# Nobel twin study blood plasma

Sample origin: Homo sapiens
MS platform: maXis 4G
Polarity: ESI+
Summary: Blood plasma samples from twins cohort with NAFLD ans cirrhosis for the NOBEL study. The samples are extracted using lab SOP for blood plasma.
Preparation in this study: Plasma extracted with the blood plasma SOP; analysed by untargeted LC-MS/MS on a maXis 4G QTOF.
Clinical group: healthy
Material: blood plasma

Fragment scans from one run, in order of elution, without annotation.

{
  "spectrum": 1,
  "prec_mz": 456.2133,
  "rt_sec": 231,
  "peaks": [[456.212,1.00],[272.177,0.76],[273.180,0.09],[230.129,0.04],[232.145,0.03]]
}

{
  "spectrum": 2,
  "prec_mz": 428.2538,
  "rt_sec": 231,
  "peaks": [[428.256,1.00],[279.166,0.20],[304.018,0.17],[426.077,0.16],[260.176,0.14],[97.076,0.11],[264.149,0.10],[113.105,0.10],[203.115,0.09],[210.114,0.09]]
}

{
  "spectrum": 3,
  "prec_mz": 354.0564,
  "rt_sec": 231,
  "peaks": [[137.005,1.00],[169.032,0.81],[354.057,0.80],[154.033,0.18],[276.024,0.16],[198.032,0.08],[170.037,0.08],[138.006,0.08],[278.017,0.06],[277.026,0.05]]
}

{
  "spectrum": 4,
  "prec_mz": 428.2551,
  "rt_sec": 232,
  "peaks": [[428.257,1.00],[202.111,0.25],[155.117,0.17],[130.069,0.15],[369.060,0.14],[320.958,0.14],[410.208,0.14],[329.123,0.13],[345.112,0.12],[404.703,0.12]]
}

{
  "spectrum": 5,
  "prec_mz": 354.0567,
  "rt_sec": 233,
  "peaks": [[169.033,1.00],[352.168,0.91],[137.004,0.69],[354.058,0.64],[276.022,0.38],[279.114,0.27],[307.109,0.18],[280.122,0.18],[169.007,0.15],[240.047,0.13]]
}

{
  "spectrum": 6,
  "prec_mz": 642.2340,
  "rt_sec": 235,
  "peaks": [[642.233,1.00],[314.117,0.48],[639.220,0.24],[315.118,0.19],[332.131,0.19],[360.160,0.15],[484.951,0.14],[542.650,0.13],[142.015,0.13],[569.339,0.13]]
}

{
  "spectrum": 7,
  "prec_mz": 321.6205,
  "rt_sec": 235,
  "peaks": [[243.113,1.00],[170.039,0.97],[216.117,0.67],[152.051,0.58],[219.143,0.54],[246.065,0.51],[215.085,0.49],[267.166,0.49],[319.124,0.48],[203.092,0.46]]
}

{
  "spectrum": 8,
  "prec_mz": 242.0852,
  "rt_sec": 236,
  "peaks": [[242.085,1.00],[156.137,0.45],[183.149,0.29],[180.066,0.21],[195.088,0.15],[168.065,0.14],[169.090,0.14],[218.107,0.12],[212.091,0.11],[154.984,0.10]]
}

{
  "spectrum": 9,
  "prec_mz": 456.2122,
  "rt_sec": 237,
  "peaks": [[456.216,1.00],[279.134,0.15],[280.142,0.08],[272.169,0.07],[272.144,0.07],[113.069,0.06],[355.133,0.05],[180.076,0.05],[131.084,0.05],[139.092,0.04]]
}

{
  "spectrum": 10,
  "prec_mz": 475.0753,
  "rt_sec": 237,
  "peaks": [[475.079,1.00],[155.026,0.40],[183.019,0.29],[212.049,0.28],[473.213,0.24],[389.104,0.24],[472.212,0.23],[184.050,0.18],[185.020,0.15],[107.071,0.15]]
}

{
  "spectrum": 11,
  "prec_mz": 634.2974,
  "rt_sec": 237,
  "peaks": [[634.303,1.00],[458.270,0.50],[301.120,0.35],[459.276,0.26],[255.111,0.25],[309.181,0.17],[294.157,0.15],[460.273,0.13],[305.202,0.12],[455.207,0.11]]
}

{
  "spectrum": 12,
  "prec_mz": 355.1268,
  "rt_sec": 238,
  "peaks": [[155.027,1.00],[355.128,0.98],[323.093,0.59],[137.008,0.38],[296.034,0.29],[276.026,0.26],[304.019,0.24],[183.023,0.23],[240.041,0.22],[158.022,0.21]]
}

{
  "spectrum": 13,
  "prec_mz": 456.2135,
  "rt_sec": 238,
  "peaks": [[456.212,1.00],[177.059,0.25],[167.075,0.24],[280.136,0.24],[454.194,0.20],[279.136,0.19],[179.071,0.17],[376.850,0.17],[224.131,0.16],[196.937,0.15]]
}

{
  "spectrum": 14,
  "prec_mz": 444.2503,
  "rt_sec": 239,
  "peaks": [[444.252,1.00],[182.062,0.65],[260.177,0.59],[261.181,0.16],[282.123,0.14],[297.145,0.14],[149.071,0.12],[279.166,0.12],[362.101,0.12],[264.148,0.11]]
}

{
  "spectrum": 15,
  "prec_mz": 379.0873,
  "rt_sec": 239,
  "peaks": [[149.072,1.00],[140.027,0.52],[379.087,0.42],[286.030,0.33],[262.047,0.30],[230.044,0.26],[142.024,0.25],[271.072,0.18],[288.019,0.18],[277.136,0.15]]
}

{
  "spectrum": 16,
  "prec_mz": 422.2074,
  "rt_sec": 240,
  "peaks": [[422.207,1.00],[238.132,0.15],[255.137,0.09],[298.155,0.08],[132.081,0.07],[287.126,0.05],[224.118,0.04],[256.140,0.04],[282.158,0.04],[254.129,0.03]]
}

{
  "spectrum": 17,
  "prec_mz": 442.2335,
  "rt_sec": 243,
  "peaks": [[321.145,1.00],[442.236,0.97],[265.155,0.76],[277.155,0.40],[266.155,0.17],[224.131,0.11],[293.149,0.10],[384.095,0.10],[236.131,0.09],[278.151,0.09]]
}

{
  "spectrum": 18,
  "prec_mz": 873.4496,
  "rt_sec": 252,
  "peaks": [[450.236,1.00],[448.222,0.62],[451.240,0.35],[449.229,0.13],[452.233,0.11],[759.479,0.05],[800.179,0.05],[270.140,0.05],[577.182,0.05],[104.054,0.04]]
}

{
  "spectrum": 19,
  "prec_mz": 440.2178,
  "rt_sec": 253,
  "peaks": [[252.123,1.00],[440.216,0.91],[260.176,0.86],[438.198,0.45],[279.169,0.30],[265.154,0.18],[293.148,0.18],[264.149,0.15],[111.092,0.10],[163.075,0.10]]
}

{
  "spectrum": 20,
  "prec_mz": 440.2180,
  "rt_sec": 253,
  "peaks": [[440.218,1.00],[252.124,0.62],[438.203,0.44],[260.175,0.40],[163.076,0.16],[253.129,0.09],[293.150,0.09],[212.050,0.09],[298.158,0.08],[111.092,0.08]]
}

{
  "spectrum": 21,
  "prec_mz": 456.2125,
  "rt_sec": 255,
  "peaks": [[456.214,1.00],[438.204,0.33],[309.182,0.28],[440.218,0.25],[181.085,0.15],[137.057,0.15],[308.133,0.13],[291.169,0.12],[93.070,0.11],[151.076,0.11]]
}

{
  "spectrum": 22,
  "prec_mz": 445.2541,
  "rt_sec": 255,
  "peaks": [[260.178,1.00],[445.251,0.90],[279.169,0.39],[299.139,0.26],[231.146,0.24],[135.077,0.23],[426.207,0.23],[254.135,0.22],[304.209,0.21],[186.049,0.20]]
}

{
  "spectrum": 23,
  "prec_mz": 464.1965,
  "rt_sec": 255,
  "peaks": [[288.160,1.00],[290.171,0.42],[203.071,0.25],[462.198,0.18],[289.160,0.14],[379.099,0.12],[116.062,0.11],[299.121,0.11],[292.190,0.10],[352.986,0.10]]
}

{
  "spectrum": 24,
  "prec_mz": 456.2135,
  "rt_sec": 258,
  "peaks": [[456.214,1.00],[438.204,0.73],[229.119,0.25],[97.076,0.20],[144.081,0.19],[157.022,0.18],[230.138,0.17],[445.076,0.17],[410.201,0.17],[437.199,0.17]]
}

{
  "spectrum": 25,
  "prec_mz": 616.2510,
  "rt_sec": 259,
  "peaks": [[440.218,1.00],[616.250,0.80],[263.140,0.55],[264.142,0.29],[184.072,0.26],[113.024,0.25],[272.138,0.25],[291.132,0.23],[441.222,0.22],[212.914,0.19]]
}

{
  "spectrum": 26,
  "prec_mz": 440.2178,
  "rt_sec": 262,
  "peaks": [[440.220,1.00],[252.124,0.68],[253.129,0.26],[424.223,0.15],[163.076,0.12],[265.161,0.09],[293.149,0.08],[425.220,0.07],[303.055,0.05],[246.155,0.05]]
}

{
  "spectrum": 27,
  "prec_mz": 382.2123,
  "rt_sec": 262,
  "peaks": [[382.212,1.00],[175.122,0.58],[216.148,0.55],[251.146,0.16],[300.151,0.14],[233.160,0.10],[261.122,0.10],[215.126,0.09],[222.852,0.09],[167.933,0.08]]
}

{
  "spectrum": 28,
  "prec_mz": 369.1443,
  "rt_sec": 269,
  "peaks": [[212.047,1.00],[369.148,0.87],[155.026,0.65],[184.052,0.57],[106.064,0.36],[183.021,0.33],[323.100,0.29],[152.027,0.29],[214.043,0.27],[200.071,0.18]]
}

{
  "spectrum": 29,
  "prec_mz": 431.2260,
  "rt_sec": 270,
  "peaks": [[431.223,1.00],[429.254,0.72],[428.254,0.63],[98.082,0.34],[253.201,0.29],[251.991,0.21],[260.095,0.21],[328.087,0.19],[164.078,0.18],[122.035,0.17]]
}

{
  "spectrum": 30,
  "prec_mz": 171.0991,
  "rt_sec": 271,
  "peaks": [[171.098,1.00],[157.071,0.19],[139.117,0.18],[95.007,0.14],[148.070,0.14],[165.012,0.14],[111.044,0.13],[110.974,0.12],[153.092,0.12],[128.012,0.12]]
}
